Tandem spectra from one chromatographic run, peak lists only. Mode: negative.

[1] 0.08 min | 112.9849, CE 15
mz[57.2059]=100
mz[75.3052]=99

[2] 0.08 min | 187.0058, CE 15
mz[107.0507]=100

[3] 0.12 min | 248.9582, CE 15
mz[138.9305]=61
mz[158.9083]=39
mz[167.8691]=34
mz[180.9239]=100

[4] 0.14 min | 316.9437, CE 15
mz[112.9873]=47
mz[136.9340]=82
mz[208.8598]=27
mz[209.8606]=36
mz[211.8637]=29
mz[226.8784]=35
mz[226.8918]=53
mz[226.8983]=34
mz[227.8825]=100
mz[228.8887]=31
mz[272.8770]=35
mz[274.0354]=35

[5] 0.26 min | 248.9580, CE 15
mz[117.9503]=39
mz[137.1063]=32
mz[139.9064]=26
mz[152.9189]=35
mz[157.9019]=37
mz[180.9122]=26
mz[187.8788]=100

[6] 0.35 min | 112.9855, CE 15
mz[60.9757]=47
mz[98.3143]=77
mz[102.7269]=100

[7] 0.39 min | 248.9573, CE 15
mz[112.9850]=57
mz[156.9077]=100
mz[180.9176]=78
mz[206.8507]=41
mz[230.2833]=59

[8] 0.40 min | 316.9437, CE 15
mz[112.9896]=74
mz[143.8993]=100
mz[180.9134]=43
mz[227.8833]=66
mz[228.8720]=54
mz[228.8921]=43
mz[272.8813]=80

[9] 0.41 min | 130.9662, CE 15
mz[112.6158]=100

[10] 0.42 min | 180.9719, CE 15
mz[136.9256]=100
mz[148.9035]=79

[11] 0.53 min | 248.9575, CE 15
mz[136.9203]=45
mz[138.9178]=100
mz[180.9142]=45
mz[181.9930]=62

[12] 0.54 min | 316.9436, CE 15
mz[112.9863]=48
mz[152.9190]=89
mz[204.8554]=34
mz[207.8579]=52
mz[208.8675]=43
mz[225.8688]=82
mz[228.8881]=100
mz[229.8816]=41
mz[255.8717]=36
mz[272.8772]=39

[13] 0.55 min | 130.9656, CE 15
mz[100.6337]=100

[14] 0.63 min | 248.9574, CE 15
mz[54.0174]=49
mz[101.1235]=60
mz[105.9164]=53
mz[112.9848]=58
mz[112.9894]=67
mz[115.9323]=78
mz[131.0150]=49
mz[131.8386]=64
mz[141.8889]=100
mz[169.9928]=40
mz[194.9770]=49
mz[211.9762]=44
mz[223.7775]=62
mz[225.8885]=58

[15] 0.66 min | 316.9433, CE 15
mz[78.9586]=26
mz[95.9537]=12
mz[96.9591]=16
mz[96.9706]=9
mz[118.9407]=71
mz[118.9451]=20
mz[119.9392]=7
mz[138.9121]=6
mz[202.9141]=6
mz[260.8704]=100
mz[260.8800]=65
mz[262.8674]=24
mz[270.8269]=17
mz[297.8920]=17

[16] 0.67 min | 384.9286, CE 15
mz[78.9594]=48
mz[92.9288]=21
mz[124.0080]=35
mz[168.0799]=24
mz[176.9002]=100
mz[178.8972]=61
mz[211.0280]=30
mz[234.8563]=60
mz[234.8678]=81
mz[236.8583]=59
mz[260.8707]=77
mz[260.8778]=59
mz[276.8444]=29
mz[276.8542]=93

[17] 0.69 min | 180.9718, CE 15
mz[79.9564]=8
mz[80.9643]=11
mz[81.9511]=7
mz[124.0063]=100
mz[124.9915]=7

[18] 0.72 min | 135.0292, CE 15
mz[70.0768]=22
mz[75.0085]=51
mz[76.0830]=23
mz[119.0780]=22
mz[135.0282]=100

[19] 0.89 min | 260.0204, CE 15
mz[108.1376]=21
mz[118.9405]=34
mz[119.0493]=26
mz[121.0276]=38
mz[124.0068]=100
mz[135.0476]=29
mz[150.0334]=21
mz[160.0663]=29
mz[163.0387]=25
mz[165.0392]=40
mz[165.0579]=59
mz[180.0652]=65
mz[191.0590]=21
mz[220.0641]=28

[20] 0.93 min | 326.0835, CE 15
mz[95.0124]=11
mz[107.0363]=12
mz[107.0519]=12
mz[111.0085]=43
mz[118.9404]=12
mz[129.0217]=18
mz[136.9218]=11
mz[147.0443]=9
mz[150.0549]=100
mz[151.0558]=18
mz[179.8814]=12
mz[182.0298]=12
mz[191.0177]=43
mz[227.0533]=13

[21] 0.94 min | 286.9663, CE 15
mz[96.0195]=8
mz[124.0141]=16
mz[127.9555]=5
mz[143.9506]=6
mz[145.9673]=4
mz[149.0456]=4
mz[155.9511]=9
mz[167.0197]=100
mz[168.0222]=10

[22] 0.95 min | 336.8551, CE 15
mz[96.9597]=100
mz[138.0458]=5
mz[138.9477]=5
mz[149.9052]=5
mz[170.8818]=4
mz[216.9066]=29
mz[270.8267]=6
mz[270.8344]=7

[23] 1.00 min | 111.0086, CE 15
mz[111.0069]=100

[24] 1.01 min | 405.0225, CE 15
mz[67.0191]=4
mz[85.0289]=14
mz[87.0093]=16
mz[111.0082]=100
mz[112.0127]=6
mz[129.0190]=12
mz[173.0088]=4
mz[191.0185]=99
mz[192.0218]=9

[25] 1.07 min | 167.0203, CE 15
mz[73.9870]=41
mz[96.0211]=47
mz[124.0148]=100
mz[124.0427]=55
mz[151.8875]=32
mz[152.0088]=39
mz[167.0182]=66

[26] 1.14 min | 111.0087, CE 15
mz[51.5777]=100

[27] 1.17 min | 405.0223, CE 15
mz[85.0277]=34
mz[111.0081]=100
mz[148.0422]=16
mz[191.0168]=85
mz[209.9978]=52
mz[216.0352]=39
mz[222.9913]=29
mz[247.8400]=18
mz[270.8231]=17
mz[285.0172]=16
mz[306.2447]=32
mz[337.0600]=23
mz[337.9586]=17
mz[344.1303]=29

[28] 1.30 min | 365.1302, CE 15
mz[71.0124]=59
mz[106.0526]=51
mz[130.0636]=69
mz[140.0340]=78
mz[150.0164]=71
mz[157.0824]=59
mz[160.9305]=64
mz[183.0903]=78
mz[187.8642]=56
mz[196.0761]=100
mz[245.0894]=53
mz[297.9791]=54
mz[307.0356]=81
mz[321.0571]=79

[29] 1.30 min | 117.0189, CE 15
mz[51.3650]=100
mz[70.2694]=40
mz[79.9731]=38

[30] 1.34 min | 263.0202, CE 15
mz[93.0346]=10
mz[111.0071]=16
mz[121.0281]=82
mz[122.0310]=9
mz[138.9978]=10
mz[149.0232]=10
mz[150.0318]=100
mz[150.9997]=11
mz[151.0044]=10
mz[151.0374]=16
mz[165.0558]=58
mz[166.8636]=11
mz[207.8541]=14
mz[249.3056]=10

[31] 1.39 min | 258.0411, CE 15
mz[79.9591]=4
mz[149.0600]=81
mz[150.0645]=7
mz[151.0652]=4
mz[162.0550]=12
mz[178.0870]=100
mz[179.0854]=6
mz[258.0411]=20

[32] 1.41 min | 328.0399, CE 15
mz[107.0360]=26
mz[120.0198]=11
mz[134.0461]=100
mz[135.0502]=8
mz[138.0306]=9
mz[150.0178]=14
mz[153.0196]=19
mz[154.0496]=11
mz[160.0609]=12
mz[162.0139]=8
mz[177.9830]=18
mz[194.8856]=8
mz[231.9650]=9
mz[328.0428]=26

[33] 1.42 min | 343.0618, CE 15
mz[96.9580]=21
mz[108.0225]=38
mz[134.0240]=44
mz[147.0318]=23
mz[151.9587]=17
mz[152.0099]=100
mz[153.0129]=23
mz[167.0340]=23
mz[167.8762]=18
mz[168.0239]=17
mz[168.0287]=26
mz[178.0706]=19
mz[198.9904]=26
mz[269.0272]=17

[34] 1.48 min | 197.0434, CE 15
mz[109.0303]=5
mz[131.0509]=6
mz[137.0242]=100
mz[137.9221]=5
mz[160.8877]=6
mz[164.9936]=9
mz[176.8436]=4

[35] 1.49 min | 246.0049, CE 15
mz[108.0184]=4
mz[123.0319]=33
mz[124.0333]=7
mz[124.0402]=50
mz[125.0416]=5
mz[135.0324]=7
mz[166.0494]=100
mz[167.0525]=8
mz[180.0526]=9

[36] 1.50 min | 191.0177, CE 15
mz[87.0074]=100
mz[108.0399]=39
mz[110.0387]=29
mz[137.0215]=35
mz[138.0262]=36
mz[138.0293]=70
mz[146.0619]=37
mz[180.0269]=65

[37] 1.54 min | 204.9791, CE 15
mz[80.9660]=28
mz[97.0290]=19
mz[98.0346]=16
mz[125.0224]=100
mz[125.0266]=52
mz[132.0429]=28
mz[160.0185]=24

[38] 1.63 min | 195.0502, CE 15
mz[94.0306]=13
mz[128.0716]=22
mz[134.0630]=23
mz[136.9914]=14
mz[137.0231]=18
mz[137.0280]=14
mz[150.0526]=14
mz[154.0475]=100
mz[164.9922]=16
mz[180.0116]=57
mz[180.0237]=41
mz[181.0233]=15
mz[182.0265]=21
mz[195.0508]=58

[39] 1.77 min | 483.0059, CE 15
mz[107.0370]=8
mz[150.0555]=94
mz[151.0590]=7
mz[230.0110]=100
mz[231.0139]=11
mz[232.0068]=6
mz[251.9933]=4

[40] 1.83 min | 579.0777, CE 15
mz[148.0449]=4
mz[150.0562]=66
mz[180.0126]=5
mz[220.0005]=5
mz[227.9944]=23
mz[230.0101]=100
mz[231.0149]=10
mz[251.9877]=7

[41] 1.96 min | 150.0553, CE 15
mz[107.0370]=73
mz[109.7987]=32
mz[114.4591]=41
mz[121.6175]=37
mz[150.0544]=100

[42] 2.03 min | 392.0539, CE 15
mz[93.0342]=12
mz[118.0285]=7
mz[121.0290]=17
mz[149.0469]=18
mz[150.0556]=50
mz[151.0584]=5
mz[152.0608]=5
mz[172.0363]=8
mz[182.0259]=7
mz[194.0448]=22
mz[196.0526]=10
mz[198.0154]=31
mz[216.0261]=100
mz[217.0306]=12

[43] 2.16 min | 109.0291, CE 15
mz[81.1138]=31
mz[109.0284]=100

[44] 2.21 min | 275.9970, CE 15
mz[79.9582]=14
mz[108.0217]=13
mz[119.0505]=14
mz[134.0372]=29
mz[135.0433]=42
mz[136.0508]=46
mz[137.0557]=15
mz[138.0011]=17
mz[181.0196]=35
mz[193.0486]=12
mz[195.0652]=100
mz[196.0412]=14
mz[196.0680]=28
mz[197.0431]=26

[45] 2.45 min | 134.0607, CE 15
mz[77.0393]=100
mz[91.6071]=30

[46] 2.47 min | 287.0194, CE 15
mz[122.0368]=12
mz[161.0596]=4
mz[163.0755]=96
mz[164.0786]=11
mz[207.0646]=100
mz[208.0682]=11
mz[287.0193]=10

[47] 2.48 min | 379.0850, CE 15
mz[77.0391]=6
mz[134.0605]=38
mz[135.0647]=7
mz[137.0605]=4
mz[178.0499]=100
mz[179.0531]=12
mz[303.0822]=8

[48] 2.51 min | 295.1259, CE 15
mz[96.9592]=97
mz[97.0303]=43
mz[107.0488]=72
mz[109.0298]=100
mz[162.0628]=74
mz[163.0400]=91
mz[174.0184]=46
mz[178.0532]=51
mz[185.9894]=61
mz[217.0337]=51
mz[218.0457]=80
mz[219.0991]=80
mz[221.0405]=68
mz[295.1277]=84

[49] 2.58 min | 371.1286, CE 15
mz[72.9954]=16
mz[73.0272]=17
mz[93.0339]=13
mz[121.0313]=16
mz[152.0839]=15
mz[168.1007]=38
mz[169.1077]=18
mz[188.0739]=13
mz[193.0461]=20
mz[195.0626]=14
mz[234.9929]=28
mz[290.1362]=100
mz[291.1411]=84
mz[324.0687]=14

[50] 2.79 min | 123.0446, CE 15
mz[122.0340]=48
mz[122.0390]=100
mz[123.0453]=99

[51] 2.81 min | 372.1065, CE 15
mz[135.0448]=19
mz[191.0694]=10
mz[208.0963]=12
mz[292.1519]=100
mz[293.1551]=19
mz[372.1064]=56

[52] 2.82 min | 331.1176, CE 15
mz[96.9592]=5
mz[102.0576]=1
mz[149.0628]=1
mz[175.1120]=1
mz[177.1296]=1
mz[178.1307]=1
mz[181.0175]=2
mz[300.7833]=1
mz[301.0722]=12
mz[302.0735]=2
mz[303.0673]=1
mz[303.0798]=2
mz[313.1076]=1
mz[331.1173]=100

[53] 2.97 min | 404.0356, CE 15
mz[107.0502]=35
mz[150.0554]=6
mz[187.0057]=100
mz[188.0082]=7
mz[189.0016]=5
mz[194.0442]=5

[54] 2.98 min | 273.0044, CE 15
mz[121.0298]=10
mz[149.0247]=5
mz[193.0493]=100
mz[194.0533]=14

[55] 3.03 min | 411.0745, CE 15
mz[139.0032]=64
mz[150.9132]=45
mz[170.0616]=52
mz[187.0030]=100
mz[188.0045]=45
mz[192.0457]=52
mz[193.0467]=71
mz[205.0005]=59
mz[221.0781]=62
mz[222.8143]=61
mz[231.9869]=58
mz[237.0764]=82
mz[366.0979]=64
mz[371.0842]=59

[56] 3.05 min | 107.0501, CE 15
mz[61.6197]=100

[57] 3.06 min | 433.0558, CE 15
mz[113.0595]=50
mz[144.0506]=73
mz[187.0061]=88
mz[187.0375]=94
mz[191.0654]=61
mz[207.0891]=92
mz[210.9675]=58
mz[259.0575]=100
mz[259.0952]=86
mz[264.9763]=52
mz[267.1332]=69
mz[347.1108]=48
mz[372.9315]=50
mz[421.7707]=50

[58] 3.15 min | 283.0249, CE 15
mz[145.0289]=5
mz[146.0363]=6
mz[159.0443]=21
mz[160.0516]=48
mz[161.0597]=4
mz[173.0219]=5
mz[188.0467]=54
mz[189.0517]=5
mz[203.0703]=100
mz[204.0719]=11
mz[283.0263]=5

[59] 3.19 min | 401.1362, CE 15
mz[58.0451]=100
mz[112.9848]=47
mz[113.0229]=71
mz[149.9214]=42
mz[184.9385]=33
mz[201.2139]=63
mz[243.8741]=61
mz[317.1269]=60
mz[333.1295]=39
mz[333.1653]=60
mz[335.1621]=61
mz[359.1637]=41
mz[385.1390]=39
mz[401.1305]=39

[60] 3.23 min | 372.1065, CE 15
mz[135.0450]=26
mz[191.0690]=15
mz[193.0840]=10
mz[199.0965]=15
mz[222.1093]=8
mz[239.0872]=11
mz[290.1354]=4
mz[292.1519]=100
mz[293.1536]=16
mz[294.1595]=5
mz[372.1064]=69

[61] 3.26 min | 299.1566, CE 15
mz[114.0564]=83
mz[120.0212]=41
mz[185.0227]=68
mz[190.9807]=38
mz[201.0907]=62
mz[205.0431]=38
mz[214.0239]=51
mz[219.0984]=100
mz[223.0953]=51
mz[256.0505]=59
mz[279.9942]=41
mz[283.1490]=42
mz[287.1064]=41
mz[299.1596]=45

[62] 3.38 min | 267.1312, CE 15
mz[113.0610]=12
mz[127.0516]=12
mz[145.0617]=100
mz[163.1118]=15
mz[167.0589]=14
mz[171.2023]=11
mz[176.0424]=14
mz[189.0546]=30
mz[190.0588]=13
mz[191.1073]=13
mz[222.8619]=15
mz[223.1298]=11
mz[239.0802]=11
mz[255.0530]=13

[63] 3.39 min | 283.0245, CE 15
mz[132.9386]=14
mz[144.0585]=20
mz[159.0344]=18
mz[160.0528]=42
mz[161.0532]=24
mz[171.0461]=17
mz[177.0447]=14
mz[188.0447]=42
mz[195.1414]=16
mz[203.0699]=100
mz[205.0836]=17
mz[206.0895]=16
mz[217.1408]=30
mz[236.0914]=17

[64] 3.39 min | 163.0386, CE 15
mz[119.0493]=100

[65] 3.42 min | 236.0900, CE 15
mz[66.0187]=41
mz[105.0711]=27
mz[110.0317]=33
mz[116.9312]=35
mz[139.9926]=56
mz[145.8887]=60
mz[147.0443]=65
mz[149.0947]=100
mz[191.0128]=25
mz[200.8565]=30
mz[208.0525]=30
mz[221.0455]=32
mz[224.0129]=38
mz[236.0913]=48

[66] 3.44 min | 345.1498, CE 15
mz[88.9687]=82
mz[133.0320]=36
mz[135.0397]=67
mz[135.0460]=42
mz[136.0456]=36
mz[145.0521]=39
mz[149.9050]=45
mz[153.0736]=40
mz[157.0141]=88
mz[161.0238]=70
mz[199.1087]=67
mz[236.0430]=39
mz[301.1036]=43
mz[345.1489]=100

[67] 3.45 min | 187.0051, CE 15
mz[107.0481]=98
mz[109.0265]=31
mz[109.0292]=72
mz[146.8944]=41
mz[157.0405]=33
mz[158.9007]=47
mz[174.0296]=53
mz[187.0040]=100

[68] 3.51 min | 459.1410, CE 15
mz[133.9123]=42
mz[146.0588]=39
mz[151.1137]=43
mz[187.1094]=74
mz[219.0556]=41
mz[239.1297]=100
mz[253.1400]=40
mz[254.9135]=82
mz[283.1142]=69
mz[285.1064]=91
mz[323.0565]=54
mz[353.1398]=38
mz[365.1914]=59
mz[413.0143]=39

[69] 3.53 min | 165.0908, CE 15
mz[108.0215]=100
mz[124.0809]=56
mz[133.0664]=38
mz[165.0874]=76

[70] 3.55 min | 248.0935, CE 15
mz[79.9570]=7
mz[93.9728]=2
mz[106.0413]=2
mz[106.9826]=4
mz[113.0081]=2
mz[121.0287]=2
mz[124.0073]=15
mz[137.0555]=3
mz[139.0184]=2
mz[140.1060]=2
mz[148.0781]=3
mz[168.1082]=3
mz[184.1334]=3
mz[248.0929]=100

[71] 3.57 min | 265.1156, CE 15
mz[111.0482]=10
mz[133.0271]=20
mz[145.0943]=9
mz[157.0629]=13
mz[163.9552]=14
mz[173.0549]=13
mz[175.0724]=12
mz[189.0216]=9
mz[207.1512]=16
mz[211.1671]=10
mz[219.0619]=100
mz[219.0997]=14
mz[237.1809]=14
mz[261.3291]=33

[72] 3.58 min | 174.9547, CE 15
mz[102.9694]=100

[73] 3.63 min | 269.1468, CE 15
mz[109.0402]=19
mz[111.9454]=5
mz[127.0500]=41
mz[128.0332]=18
mz[140.1073]=40
mz[145.0592]=37
mz[146.0638]=12
mz[154.1203]=9
mz[166.1202]=5
mz[190.0570]=8
mz[207.1483]=100
mz[208.1519]=19
mz[257.0648]=10
mz[269.1472]=30

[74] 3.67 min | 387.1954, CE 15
mz[75.0095]=7
mz[85.0287]=5
mz[113.0250]=7
mz[147.0814]=7
mz[163.0384]=7
mz[167.1110]=6
mz[194.0250]=5
mz[208.0527]=7
mz[209.0727]=7
mz[217.0537]=6
mz[227.8655]=5
mz[322.1342]=5
mz[356.1631]=6
mz[387.1946]=100

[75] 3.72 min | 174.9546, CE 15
mz[102.9696]=100

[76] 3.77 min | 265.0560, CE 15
mz[113.9737]=10
mz[116.0481]=12
mz[140.0489]=16
mz[154.0534]=23
mz[154.0648]=36
mz[155.0720]=19
mz[168.0458]=12
mz[169.0760]=14
mz[170.0603]=52
mz[180.0680]=10
mz[182.0471]=22
mz[194.0562]=11
mz[197.0712]=100
mz[236.1275]=12

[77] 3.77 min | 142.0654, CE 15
mz[63.6517]=13
mz[77.0832]=12
mz[116.0518]=18
mz[142.0639]=100

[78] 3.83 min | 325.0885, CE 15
mz[85.0297]=5
mz[91.0195]=5
mz[113.0247]=5
mz[134.0368]=100
mz[135.0388]=11
mz[149.0591]=21
mz[292.8043]=5
mz[322.8914]=6

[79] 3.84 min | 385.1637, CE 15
mz[79.9581]=2
mz[96.9597]=25
mz[98.9527]=1
mz[115.0417]=1
mz[385.1631]=100

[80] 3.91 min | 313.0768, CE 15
mz[112.9857]=100
mz[116.0539]=63
mz[120.0117]=32
mz[138.0615]=33
mz[151.0347]=42
mz[152.0088]=43
mz[164.0698]=45
mz[173.0626]=44
mz[217.0502]=42
mz[241.1203]=76
mz[243.0285]=39
mz[267.0739]=33
mz[269.1639]=45
mz[285.1095]=47

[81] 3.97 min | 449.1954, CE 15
mz[89.0265]=62
mz[157.1209]=36
mz[174.0677]=49
mz[184.0548]=38
mz[211.9610]=44
mz[216.0844]=35
mz[255.1521]=39
mz[275.1244]=54
mz[355.1525]=77
mz[383.4671]=56
mz[385.1635]=76
mz[393.1551]=52
mz[435.5342]=38
mz[449.1982]=100

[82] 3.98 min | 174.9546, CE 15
mz[76.2663]=100
mz[86.9787]=41
mz[147.0463]=62
mz[159.8924]=51

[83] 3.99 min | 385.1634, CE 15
mz[96.9599]=21
mz[113.0260]=4
mz[137.0613]=5
mz[214.0841]=4
mz[216.0786]=4
mz[218.0594]=3
mz[221.1486]=5
mz[225.8668]=5
mz[226.8727]=3
mz[233.0797]=8
mz[355.1546]=42
mz[356.1544]=12
mz[358.1517]=3
mz[385.1637]=100

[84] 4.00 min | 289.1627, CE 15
mz[99.9247]=42
mz[99.9602]=39
mz[108.0196]=51
mz[116.9297]=72
mz[123.0453]=37
mz[137.0236]=49
mz[155.9497]=27
mz[192.0125]=41
mz[201.1120]=30
mz[203.1039]=35
mz[211.0418]=100
mz[211.8650]=32
mz[226.8759]=41
mz[253.7391]=48

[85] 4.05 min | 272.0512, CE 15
mz[135.0418]=11
mz[137.0611]=17
mz[148.9969]=6
mz[164.0479]=12
mz[178.0589]=14
mz[178.0644]=40
mz[179.0671]=6
mz[186.0306]=4
mz[193.0854]=100
mz[194.0871]=6
mz[194.0931]=7
mz[217.0721]=8
mz[229.0365]=5

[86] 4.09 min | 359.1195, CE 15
mz[124.0775]=73
mz[146.0611]=92
mz[147.8901]=30
mz[180.9147]=30
mz[183.1001]=46
mz[187.1324]=30
mz[214.1019]=33
mz[215.1173]=62
mz[241.0962]=33
mz[243.1152]=100
mz[287.1354]=99
mz[288.0885]=45
mz[315.1270]=57
mz[341.1052]=35

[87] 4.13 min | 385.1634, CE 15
mz[96.9600]=7
mz[355.1528]=100
mz[356.1555]=30
mz[385.1643]=41

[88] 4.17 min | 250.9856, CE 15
mz[121.0312]=23
mz[160.9919]=58
mz[176.9843]=26
mz[179.0023]=17
mz[183.1042]=46
mz[186.9293]=27
mz[187.9577]=34
mz[204.9780]=100
mz[205.9802]=20
mz[206.0807]=32
mz[209.2240]=15
mz[212.1088]=62
mz[222.9876]=17
mz[225.0612]=65

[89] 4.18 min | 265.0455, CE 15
mz[77.0412]=8
mz[121.0273]=11
mz[121.0314]=14
mz[135.0470]=6
mz[148.8995]=6
mz[163.0764]=100
mz[164.0795]=11
mz[176.9633]=8
mz[187.0756]=11
mz[209.0776]=9
mz[221.0778]=7
mz[221.1178]=6
mz[247.0907]=10
mz[265.0486]=5

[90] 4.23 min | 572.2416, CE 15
mz[96.9609]=8
mz[98.9565]=1
mz[149.9055]=1
mz[336.0608]=1
mz[392.1631]=1
mz[393.0848]=1
mz[417.0159]=1
mz[463.2250]=1
mz[478.0469]=1
mz[505.9552]=2
mz[519.5482]=1
mz[525.2200]=2
mz[543.3135]=1
mz[572.2429]=100

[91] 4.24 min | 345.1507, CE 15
mz[104.9452]=7
mz[113.0242]=6
mz[116.9276]=8
mz[135.0444]=7
mz[141.0926]=20
mz[163.0710]=10
mz[165.0922]=11
mz[171.1037]=7
mz[185.1624]=10
mz[189.0463]=6
mz[201.0880]=7
mz[209.0479]=9
mz[209.0769]=100
mz[345.1510]=12

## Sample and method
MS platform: Waters SYNAPT G2-S
